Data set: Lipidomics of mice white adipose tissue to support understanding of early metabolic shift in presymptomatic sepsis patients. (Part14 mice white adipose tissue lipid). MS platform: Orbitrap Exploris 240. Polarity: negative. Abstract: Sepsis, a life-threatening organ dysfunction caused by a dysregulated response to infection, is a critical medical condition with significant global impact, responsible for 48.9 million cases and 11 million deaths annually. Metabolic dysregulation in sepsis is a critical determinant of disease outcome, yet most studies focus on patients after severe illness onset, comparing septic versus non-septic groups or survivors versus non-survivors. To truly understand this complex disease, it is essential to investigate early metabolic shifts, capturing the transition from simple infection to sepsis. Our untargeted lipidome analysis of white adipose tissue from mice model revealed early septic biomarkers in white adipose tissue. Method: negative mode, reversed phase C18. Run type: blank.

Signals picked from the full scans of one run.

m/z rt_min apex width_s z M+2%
301.914 0.62 4.2e4 3 - -
774.808 0.62 3.6e4 10 - -
527.847 0.62 3.4e4 5 - -
212.882 0.62 3.1e4 8 - -
566.837 0.62 2.9e4 7 - -
514.833 0.62 2.8e4 8 - -
247.984 0.62 2.6e4 7 - -
690.844 0.62 2.5e4 3 - -
328.994 0.62 2.5e4 4 - -
303.912 0.62 2.5e4 3 - -
331.906 0.62 2.5e4 3 - -
219.990 0.62 2.4e4 5 - -
387.860 0.64 4.0e4 5 - -
498.848 0.64 2.9e4 9 - -
622.856 0.64 2.8e4 9 - -
297.003 0.64 2.5e4 7 - -
712.776 0.64 2.3e4 5 - -
339.956 0.65 5.3e4 3 - -
405.925 0.65 4.7e4 3 - -
459.859 0.65 4.0e4 9 - -
836.778 0.65 2.5e4 7 - -
657.806 0.65 2.4e4 5 - -
331.924 0.66 5.3e4 3 - -
589.817 0.66 4.1e4 9 - -
291.903 0.66 3.5e4 3 - -
251.885 0.66 2.2e4 7 - -
377.929 0.67 4.3e4 3 - -
433.006 0.67 3.7e4 5 - -
367.901 0.67 3.5e4 3 - -
582.820 0.67 3.0e4 6 - -
279.857 0.68 2.3e4 5 - -
514.164 0.68 2.3e4 6 - -
489.973 0.69 3.2e4 4 - -
625.804 0.69 2.7e4 6 - -
461.019 0.70 5.1e4 7 - -
267.848 0.70 2.2e4 5 - -
373.045 0.71 5.0e4 5 - -
507.026 0.71 4.7e4 3 - -
289.938 0.71 3.9e4 15 - -
481.941 0.71 3.1e4 5 - -
222.028 0.71 2.6e4 26 - -
638.760 0.71 2.3e4 3 - -
210.884 0.72 4.9e4 14 - -
459.980 0.72 4.6e4 4 - -
441.920 0.72 4.1e4 3 - -
324.882 0.72 3.7e4 26 - -
451.949 0.72 3.1e4 4 - -
227.129 0.72 2.9e4 5 - -
339.916 0.72 2.2e4 4 - -
439.922 0.73 5.6e4 4 - -
616.840 0.73 3.9e4 22 - -
768.791 0.73 3.6e4 8 - -
521.829 0.73 3.5e4 14 - -
644.789 0.73 3.4e4 18 - -
285.207 0.73 2.9e4 10 - -
452.845 0.74 5.0e4 40 - -
405.011 0.74 4.8e4 3 - -
216.781 0.74 4.3e4 22 - -
246.852 0.74 4.0e4 40 - -
706.759 0.74 3.4e4 13 - -
453.842 0.74 3.1e4 9 - -
227.495 0.74 2.9e4 11 - -
297.878 0.74 2.8e4 13 - -
307.897 0.74 2.4e4 7 - -
320.849 0.74 2.3e4 41 - -
371.041 0.76 5.4e4 3 - -
283.192 0.76 4.7e4 7 - -
588.820 0.76 4.5e4 34 - -
576.802 0.76 4.4e4 7 - -
279.895 0.76 4.2e4 21 - -
324.758 0.76 3.7e4 3 - -
306.909 0.76 3.4e4 4 - -
618.786 0.76 3.0e4 9 - -
212.946 0.76 2.9e4 9 - -
336.930 0.76 2.7e4 6 - -
212.786 0.76 2.6e4 8 - -
313.856 0.77 5.4e4 22 - -
291.884 0.77 3.1e4 10 - -
272.959 0.77 3.1e4 13 - -
256.964 0.77 2.8e4 5 - -
280.941 0.77 2.4e4 10 - -
535.038 0.78 5.5e4 5 - -
298.156 0.78 2.3e4 25 - -
656.807 0.78 2.2e4 13 - -
220.147 0.79 5.1e4 3 - -
257.176 0.79 5.0e4 3 - -
553.963 0.79 3.9e4 5 - -
458.861 0.79 3.6e4 13 - -
431.184 0.79 3.6e4 3 - -
214.783 0.79 3.3e4 27 - -
563.991 0.79 3.2e4 5 - -
324.942 0.79 2.5e4 11 - -
459.860 0.79 2.3e4 6 - -
515.939 0.80 4.8e4 4 - -
525.968 0.80 3.6e4 3 - -
513.941 0.81 5.1e4 4 - -
419.959 0.81 5.1e4 3 - -
581.044 0.81 4.2e4 5 - -
313.239 0.81 2.9e4 4 - -
225.001 0.81 2.2e4 3 - -
311.223 0.82 4.6e4 10 - -
508.817 0.82 3.8e4 5 - -
411.927 0.82 3.6e4 3 - -
319.762 0.82 3.0e4 11 - -
242.852 0.84 2.5e4 14 - -
328.753 0.86 3.7e4 14 - -
267.848 0.86 2.9e4 17 - -
473.054 0.88 5.0e4 3 - -
435.948 0.88 4.7e4 3 - -
499.952 0.88 4.2e4 3 - -
328.881 0.88 4.0e4 20 - -
515.959 0.88 3.5e4 3 - -
453.842 0.88 3.3e4 15 - -
492.832 0.88 3.1e4 15 - -
510.803 0.88 2.9e4 5 - -
582.803 0.88 2.6e4 13 - -
238.756 0.88 2.2e4 7 - -
525.988 0.89 5.4e4 3 - -
507.984 0.89 4.8e4 3 - -
220.814 0.89 3.4e4 13 - -
318.852 0.89 3.3e4 22 - -
589.818 0.89 2.5e4 11 - -
353.200 0.90 5.2e4 5 - -
465.247 0.90 2.9e4 15 - -
513.169 0.90 2.4e4 19 - -
622.791 0.90 2.4e4 10 - -
507.801 0.91 2.2e4 11 - -
560.819 0.92 3.1e4 5 - -
552.984 0.93 5.4e4 7 - -
516.024 0.93 4.8e4 6 - -
204.940 0.93 3.0e4 26 - -
284.950 0.93 2.8e4 24 - -
564.829 0.94 4.6e4 67 - -
336.931 0.94 2.7e4 10 - -
275.879 0.94 2.4e4 7 - -
212.929 0.94 2.3e4 11 - -
344.864 0.94 2.3e4 4 - -
248.960 0.94 2.2e4 9 - -
700.804 0.95 5.0e4 50 - -
587.960 0.95 3.3e4 3 - -
281.854 0.95 2.3e4 4 - -
589.958 0.96 2.7e4 4 - -
253.960 0.96 2.2e4 11 - -
541.839 0.96 2.2e4 7 - -
487.071 0.97 3.8e4 6 - -
310.905 0.97 2.7e4 13 - -
273.918 0.97 2.7e4 19 - -
275.906 0.97 2.3e4 7 - -
505.996 0.99 5.4e4 6 - -
655.063 0.99 2.3e4 3 - -
410.898 1.00 3.0e4 35 - -
225.798 1.00 2.7e4 9 - -
238.858 1.00 2.4e4 9 - -
324.942 1.00 2.4e4 8 - -
456.131 1.01 2.5e4 9 - -
221.850 1.01 2.3e4 5 - -
650.790 1.01 2.2e4 5 - -
436.816 1.03 2.6e4 8 - -
637.761 1.03 2.4e4 5 - -
548.852 1.04 2.8e4 10 - -
305.927 1.05 3.4e4 44 - -
257.955 1.06 4.4e4 7 - -
582.004 1.06 4.1e4 4 - -
291.884 1.06 3.3e4 35 - -
716.778 1.06 3.2e4 26 - -
337.205 1.06 3.1e4 7 - -
233.915 1.06 2.9e4 37 - -
338.859 1.06 2.2e4 3 - -
450.844 1.07 5.5e4 55 - -
547.073 1.07 5.5e4 3 - -
571.054 1.07 5.5e4 3 - -
509.936 1.07 4.8e4 5 - -
551.799 1.07 4.6e4 37 - -
258.952 1.07 3.4e4 54 - -
573.971 1.07 3.3e4 3 - -
508.816 1.07 3.3e4 9 - -
784.765 1.07 3.2e4 5 - -
244.895 1.07 3.1e4 35 - -
600.007 1.07 3.0e4 3 - -
501.859 1.07 2.8e4 21 - -
293.884 1.07 2.5e4 18 - -
241.883 1.07 2.4e4 21 - -
391.872 1.07 2.2e4 5 - -
295.043 1.09 4.8e4 141 - -
430.860 1.09 4.3e4 14 - -
549.936 1.09 4.3e4 5 - -
212.946 1.09 3.4e4 18 - -
497.910 1.09 3.4e4 5 - -
324.757 1.09 3.3e4 33 - -
473.851 1.09 3.2e4 13 - -
446.846 1.09 3.2e4 47 - -
547.939 1.09 2.9e4 3 - -
460.875 1.10 3.7e4 56 - -
458.861 1.10 3.3e4 19 - -
281.854 1.10 2.2e4 12 - -
561.090 1.11 5.2e4 3 - -
222.028 1.11 4.7e4 26 - -
590.044 1.11 4.3e4 3 - -
440.829 1.11 4.0e4 11 - -
213.873 1.14 3.7e4 4 - -
